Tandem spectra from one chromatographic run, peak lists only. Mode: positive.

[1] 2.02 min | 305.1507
strong (>30%): 305.1546
medium (5-30%): 137.0587 138.0649 91.0449 277.0437
weak (<5%): 272.8235

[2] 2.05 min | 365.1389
strong (>30%): 321.1320 233.0851 321.0998 323.0894
medium (5-30%): 173.0640 343.1803 189.0315

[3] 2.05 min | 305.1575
strong (>30%): 305.1554
medium (5-30%): 305.1056 304.1399
weak (<5%): 305.5602

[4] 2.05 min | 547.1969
strong (>30%): 337.1045
medium (5-30%): 338.1090 233.0819 337.0563 339.0927 141.0938 261.0537 545.1967 329.0835 282.1385 181.0475 281.1198 234.0822 212.0311
weak (<5%): 216.0792 339.0085

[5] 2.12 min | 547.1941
strong (>30%): 337.1012 338.1003
medium (5-30%): 233.0806 105.0392 337.0325 219.0993 75.8934 338.2786 513.1423 196.9566 365.0827 283.0242 335.1918 325.1161 336.7124
weak (<5%): 515.0997 340.0977 367.1264 333.7327

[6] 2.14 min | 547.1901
strong (>30%): 337.0968
medium (5-30%): 338.1068 225.0901 233.0764 349.1352 532.1047 312.1194 509.1748 167.0688 233.1567 336.7545 262.0946 197.0991 545.1978 355.1005 234.0790 367.0804 321.3873 453.1289 383.0081
weak (<5%): 317.1167 161.0522 338.0738 333.6812 330.0980

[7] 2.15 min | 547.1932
strong (>30%): 337.1010
medium (5-30%): 365.1196 334.1995 307.0914 345.9860 230.1363 231.0832 309.0732 349.1150 115.9563 233.0592 319.1161 261.0924 233.0330 338.0922 366.1212 338.0249 367.1332
weak (<5%): 344.2104 336.9851 473.0476 345.0498 337.8092 319.0156 319.0694 340.1007 227.0464

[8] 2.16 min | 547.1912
strong (>30%): 337.1039
medium (5-30%): 233.0722 338.1092 140.1123 279.0699 365.1478 272.0492 367.1227 179.0706 261.1132 339.0857 250.1110 287.0461 545.1508 383.0999 202.0498
weak (<5%): 234.0567 263.2253 538.1561 391.0830

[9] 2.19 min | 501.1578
strong (>30%): 303.0719 241.1411 225.0605 291.0884 255.1346 318.0688 207.0521 178.9739 285.1182 262.1042 299.1135

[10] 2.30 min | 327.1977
strong (>30%): 89.0638 133.0904 133.0757 239.1515 283.1742 177.1066 117.0930 101.0643
medium (5-30%): 293.1757 222.1458 325.1410 178.1242 221.1445 126.0539 310.1796 180.0410 239.1094

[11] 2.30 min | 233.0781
strong (>30%): 197.1215 199.0932

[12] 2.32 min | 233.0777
strong (>30%): 233.0800
medium (5-30%): 93.0701

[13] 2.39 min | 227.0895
strong (>30%): 155.0605 209.0334 140.0429 149.0663 99.0417 191.1505 210.0639 211.0991 127.0754 181.0842
medium (5-30%): 209.0808 210.0386 209.0658

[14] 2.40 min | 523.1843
strong (>30%): 337.0940 338.1125
medium (5-30%): 307.0233 336.9229 287.1420 337.0324 182.0485 339.1549 243.1198 199.0837 163.0637 284.1045 402.7608 105.0251 513.5549 277.9018 278.1081 289.1078 343.1395 185.0700 266.0931 342.0094 471.1932 323.1324 335.1318 256.9604 297.1208 311.2206

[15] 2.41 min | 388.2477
strong (>30%): 371.2310 207.1389 208.1398
medium (5-30%): 133.0857 388.2514 163.0938 149.0966 187.0961 137.0988 209.1389 93.0668 133.0420 204.1124 282.0251 114.0586 283.1809 355.1613 372.2280 163.1148 205.0818 257.1276 95.0895 327.1152 225.1353 123.0844 242.0927 243.0517 371.1285

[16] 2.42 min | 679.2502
strong (>30%): 365.1320 337.1044
medium (5-30%): 366.1443 366.1321 338.1253 365.0607 339.1848 370.0998 341.1382 410.9315 364.9615 338.0862 339.1402 335.1001 331.0751 318.9558 367.1399 337.0273 389.1927 314.0177 365.0189 491.1255
weak (<5%): 311.1073 367.1051 351.1014 583.0881 409.1767 607.2084

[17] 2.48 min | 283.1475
strong (>30%): 283.1470 265.1386
medium (5-30%): 281.1425 265.1701 177.1743 281.1132 266.1278 204.0985 267.1132 201.1174 237.1329 267.1535 135.0804 171.1386 205.1894 247.1144 168.1490 265.0983 184.1016 149.0591
weak (<5%): 178.1517

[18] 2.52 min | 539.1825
strong (>30%): 181.0479
medium (5-30%): 182.0418 241.0744 281.1244 337.1004 213.1118 337.0842 349.1571 325.0961 283.1451 338.1045 365.1367 207.1313 223.0740 327.1072 307.1131 199.0219 199.0622 269.1118 140.0495 291.1019 479.2500 295.1365 284.1499 288.1013 225.0820 325.0688 355.0915

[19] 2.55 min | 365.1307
strong (>30%): 365.1355
medium (5-30%): 207.0446 207.0584 167.0354 311.1804 341.1046 165.0734 174.0559 243.0659 243.0838
weak (<5%): 342.1651

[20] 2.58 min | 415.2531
strong (>30%): 415.2554 177.1112 133.0928 257.1441 327.1805
medium (5-30%): 133.0738 86.0967 372.2372 306.9904 325.0999 189.0716 89.0616 335.0782 369.1585 179.1198 216.1314 219.1150 381.1957 221.1452 245.0585 267.0247 357.1342 211.0933 371.2310 413.2996 350.8455 413.1258 122.1387

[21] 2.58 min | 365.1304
strong (>30%): 365.1341
medium (5-30%): 199.0170 133.0664 211.0745 174.0618 346.1427 229.0584 302.1485 171.1270 243.0975
weak (<5%): 338.1196

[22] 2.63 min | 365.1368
strong (>30%): 305.1078 229.1051 237.2232 189.1047 231.1441 154.1446 363.1689 281.1620 204.0657 349.1059 344.9724 322.2802

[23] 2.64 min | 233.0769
strong (>30%): 138.0645

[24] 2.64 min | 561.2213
strong (>30%): 387.1306
medium (5-30%): 249.0651 231.0559 405.1416 387.0687 388.1287 337.0866 213.0471 385.1502 297.1705 388.0760 561.2131 251.0800 260.0493 250.0652 527.1473 383.1477 137.0631 177.0182 320.1170 365.0698 389.1143 306.1029
weak (<5%): 291.0791 123.0650 232.0505 196.0305 221.0702

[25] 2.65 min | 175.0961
strong (>30%): 175.0995
medium (5-30%): 163.0657 158.0494 157.0795 111.0793 129.0906 139.0636
weak (<5%): 159.0853

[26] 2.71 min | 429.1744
strong (>30%): 251.1245
medium (5-30%): 219.1009 233.1194 252.1237 173.0639 244.1081 249.1212 173.1053 163.1178 205.0927 249.0381 191.0344 309.0474 232.7602 359.1681 219.0513 355.1357 133.0520 201.0697 245.1133 234.0937 221.0606 233.0509 179.0685 221.1232 357.1498 391.1704
weak (<5%): 175.0704

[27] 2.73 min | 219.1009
strong (>30%): 219.0984 174.0685
medium (5-30%): 106.0435 173.1002 162.0619 105.0396 161.0591 186.0612 129.0516 203.0687 201.0822
weak (<5%): 175.0951

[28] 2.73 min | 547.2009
strong (>30%): 337.1047 337.0762 233.0778
medium (5-30%): 338.1087 293.1436 343.0798 273.0403 323.1273 338.1547 169.0634 261.1096 290.0798 307.0919 336.9080 511.1306 234.0808 339.1558 271.0359 283.1612 339.1248 296.0031 384.1207 181.0531 232.0991 297.1485 387.1000 259.1293 421.0853

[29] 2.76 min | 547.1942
strong (>30%): 337.1022
medium (5-30%): 338.1147 233.0823 337.0443 337.1935 321.1303 208.1116 339.1067 355.0799 267.0362 213.0782 321.1517 339.0568 255.1104 338.0869 241.0724 261.0323 291.1169
weak (<5%): 311.0520 321.0877 337.8621 360.0645 545.1735 223.8953 234.0784 333.1389 389.1598 267.0964

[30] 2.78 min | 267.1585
strong (>30%): 267.1559
medium (5-30%): 249.1102 221.0934 203.0650 95.0789 265.1104 139.0662 250.0215 141.0831 129.0548 215.1118 249.0742 251.0930 245.0493 185.1069 233.1067
weak (<5%): 149.0546

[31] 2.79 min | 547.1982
strong (>30%): 337.1074
medium (5-30%): 338.1001 234.0872 181.1188 233.0843 305.1292 337.0133 295.1461 95.0889 261.0398 348.1079 321.1322 520.1877
weak (<5%): 149.0612 339.1419 260.1724 268.1643 307.1603 181.0374 259.1021 527.0842 254.1008 338.0666 179.0062 317.1416 339.1096 349.1097 545.1981

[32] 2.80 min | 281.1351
strong (>30%): 281.1390 165.0892 265.2540
medium (5-30%): 153.0845 265.1366 248.0517 219.1493 233.1370 223.1335 171.0665 203.1100 193.1267 185.1307 268.0869 263.1109 228.0847 267.0599 199.1612
weak (<5%): 147.1110

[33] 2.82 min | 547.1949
strong (>30%): 337.1015
medium (5-30%): 338.1046 233.0780 337.0282 231.0964 260.0725 177.0471 291.1248 343.0773 307.1570 269.1687 115.0363 348.1471 216.0461 267.0715 265.0991 305.0942 329.1158 203.0174 219.0967 335.1686 293.0558 365.0852 401.1598 291.0061 339.1110
weak (<5%): 293.0854 343.0341

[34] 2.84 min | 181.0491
strong (>30%): 181.0469
medium (5-30%): 163.0774 149.0605 129.0539 137.0623 123.0123 142.0263
weak (<5%): 159.9618

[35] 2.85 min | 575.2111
strong (>30%): 365.1261 261.1031 337.1064 575.2189
medium (5-30%): 337.0729 259.0912 233.0775 243.0893 369.1222 285.1626 365.0895 149.0589 572.3306 321.0984 265.1059 249.1169 299.0434 572.2009 291.1233 299.9387 199.0807 366.1393 163.0808 275.0786 265.1499 341.0673 572.2941 262.1079

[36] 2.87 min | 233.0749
strong (>30%): 233.0778
medium (5-30%): 175.0601

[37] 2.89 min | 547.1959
strong (>30%): 337.1039 233.0793
medium (5-30%): 338.0939 319.1122 178.0413 153.0647 265.1589 175.0746 339.1023 169.0826 333.1226 179.1060 181.0804 285.1024 338.1502 250.0195 321.1411 335.1410 165.0876 303.1219 339.0724 307.0866 271.0814 323.1593 545.2230 267.1460 305.0526 351.1386

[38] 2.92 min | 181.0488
strong (>30%): 181.0483
medium (5-30%): 180.0883 181.0870

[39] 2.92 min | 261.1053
strong (>30%): 227.1632
medium (5-30%): 191.1435 245.1350 108.0912 179.0711 109.0689 215.1263 243.1283 241.1203 149.1305 101.0645 242.0965 123.0684 153.0772 183.1019 181.1565 127.1124 227.0426 216.1300 220.0851
weak (<5%): 123.0899 227.0937 191.1021 191.0511 197.9731

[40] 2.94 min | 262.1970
strong (>30%): 227.1605 209.1593 117.0472
medium (5-30%): 169.1061 235.0624 161.0401 147.1205 228.1596 191.1430 163.1902 227.1207 215.1160 183.1388 227.2784

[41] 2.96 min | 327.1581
strong (>30%): 137.0619 163.0732 296.1344 295.1248 189.0878 203.0613
medium (5-30%): 325.1713 149.0686 306.0837 325.2027 309.1260 255.0550 176.0824 153.0921 229.0267 145.0633 147.0820 185.0298 183.1411 295.0551 310.1193 155.0893 247.1145 311.2135 134.0572 307.1294 248.0802 249.1393

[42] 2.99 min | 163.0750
strong (>30%): 163.0781 105.0342
medium (5-30%): 107.0714

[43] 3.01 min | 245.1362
strong (>30%): 245.1354
medium (5-30%): 189.1136 227.1288 125.1014 171.0976 227.1026 226.9862 97.0854 125.0738
weak (<5%): 173.1233 210.1256 97.1098 229.1394 143.1008 191.1083

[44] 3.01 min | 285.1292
strong (>30%): 285.1256
medium (5-30%): 233.1549 151.0365 133.1052 225.0095 153.1281 127.0754 267.2101 242.2323 209.1590 191.1611 224.1377 123.0375 157.0829 283.2183 249.1141 268.1858 271.0497 270.1394 109.0957 111.0760 139.1134 266.2498

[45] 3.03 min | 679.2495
strong (>30%): 365.1330 337.1057
medium (5-30%): 366.1375 337.0264 338.1055 365.0238
weak (<5%): 321.1801 351.1618 367.1790 123.0704 392.0667 219.0812 361.1248 381.1827 105.0258 332.2123 338.0587 663.2568 333.1653 635.0894 336.9818 343.1660 185.0801 293.0938 354.1882 363.1290 418.1142 366.1012

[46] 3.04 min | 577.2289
strong (>30%): 337.0989 365.1267 261.1048
medium (5-30%): 366.1324 265.1383 575.2285 575.2012 227.0381 181.0414 262.0871 333.1643 446.2119 367.1405 389.0825 575.1478 233.0801 301.0032 216.0474 283.1535 183.0235 291.1196 308.1566 337.0409 182.0369 210.1512 254.0172 399.1434 419.1044

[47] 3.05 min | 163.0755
strong (>30%): 163.0773 105.0295

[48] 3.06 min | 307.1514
strong (>30%): 182.1126 190.1248 196.0667 265.0839 237.1195 305.0193 290.1234 213.1164 181.0849 290.1670
medium (5-30%): 289.3251 292.2157

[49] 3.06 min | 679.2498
strong (>30%): 365.1339 337.1033
medium (5-30%): 366.1361 338.1034 339.1010 177.1081 191.1111
weak (<5%): 367.1606 95.0820 290.0314 327.1786 137.0626 335.1286 296.9310 342.8986 244.0915 419.1673 305.1244 366.0992 337.1522 409.1818 163.0133 338.1675 664.3279 190.0536 265.1079 178.0936 321.0759

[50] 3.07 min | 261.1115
strong (>30%): 141.0326 183.1262 205.0531 213.9646 243.0658 155.1083 97.1026 245.1305 215.1182 189.1191

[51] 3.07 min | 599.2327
strong (>30%): 181.0442 265.0964 599.2368
medium (5-30%): 199.0568 235.0752 283.1522 365.1458 343.1023 384.1494 322.0948 361.1592 165.0512 338.1117 233.1001 269.1469 284.1275 557.1465 295.1093 155.0654 271.1243 286.1247 328.0621 181.0128 423.1158 430.1422 582.3224 198.1240 219.0433

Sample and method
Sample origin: Homo sapiens
MS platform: maXis
Method: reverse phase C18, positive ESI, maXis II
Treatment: decomposition of donor body outdoors
Extract: 80% methanol
Material: skin swab
Clinical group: deceased
Study: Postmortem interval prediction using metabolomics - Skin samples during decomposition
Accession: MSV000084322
